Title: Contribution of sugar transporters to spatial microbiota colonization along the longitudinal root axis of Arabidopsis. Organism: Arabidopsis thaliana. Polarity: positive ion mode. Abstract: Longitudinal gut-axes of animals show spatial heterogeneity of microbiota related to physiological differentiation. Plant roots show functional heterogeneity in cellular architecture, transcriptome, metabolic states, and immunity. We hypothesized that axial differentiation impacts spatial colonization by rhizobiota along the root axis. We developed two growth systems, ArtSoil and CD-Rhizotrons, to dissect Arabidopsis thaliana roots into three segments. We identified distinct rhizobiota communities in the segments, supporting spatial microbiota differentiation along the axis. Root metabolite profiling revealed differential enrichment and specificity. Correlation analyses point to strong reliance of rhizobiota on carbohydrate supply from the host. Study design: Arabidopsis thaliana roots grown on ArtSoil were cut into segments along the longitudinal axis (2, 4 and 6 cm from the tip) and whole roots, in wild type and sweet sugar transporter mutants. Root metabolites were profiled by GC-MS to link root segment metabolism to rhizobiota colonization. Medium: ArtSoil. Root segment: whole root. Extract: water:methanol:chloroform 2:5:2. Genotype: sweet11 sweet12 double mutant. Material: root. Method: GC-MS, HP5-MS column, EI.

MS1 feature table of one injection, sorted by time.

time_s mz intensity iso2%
1201 70.0 1.9e3 -
1201 98.0 1.8e3 -
1201 112.0 1.5e3 -
1201 82.0 1.4e3 -
1201 239.2 1.1e4 -
1201 201.1 5.5e3 -
1201 313.2 3.8e3 -
1201 111.1 2.8e3 -
1201 213.1 2.8e3 -
1201 247.1 2.1e3 -
1201 85.1 2.0e3 -
1201 156.0 1.5e3 -
1201 139.0 1.5e3 -
1201 84.0 1.5e3 -
1201 229.1 1.3e3 -
1201 246.1 1.3e3 -
1201 417.1 1.9e3 -
1201 113.0 1.7e3 -
1201 215.1 1.6e3 -
1201 109.0 1.4e3 -
1201 329.2 3.4e3 -
1206 67.0 1.9e3 -
1206 313.2 5.8e3 -
1206 213.1 3.7e3 -
1206 97.0 3.5e3 -
1206 159.0 3.0e3 -
1206 143.0 2.8e3 -
1206 113.1 2.6e3 -
1206 246.1 2.0e3 -
1206 169.1 1.8e3 -
1206 82.0 1.7e3 -
1206 109.0 1.7e3 -
1206 215.0 1.7e3 -
1206 132.0 3.8e3 -
1206 71.1 3.8e3 -
1206 98.0 3.1e3 -
1206 145.0 3.1e3 -
1206 229.1 2.4e3 -
1206 70.0 2.4e3 -
1206 81.0 2.3e3 -
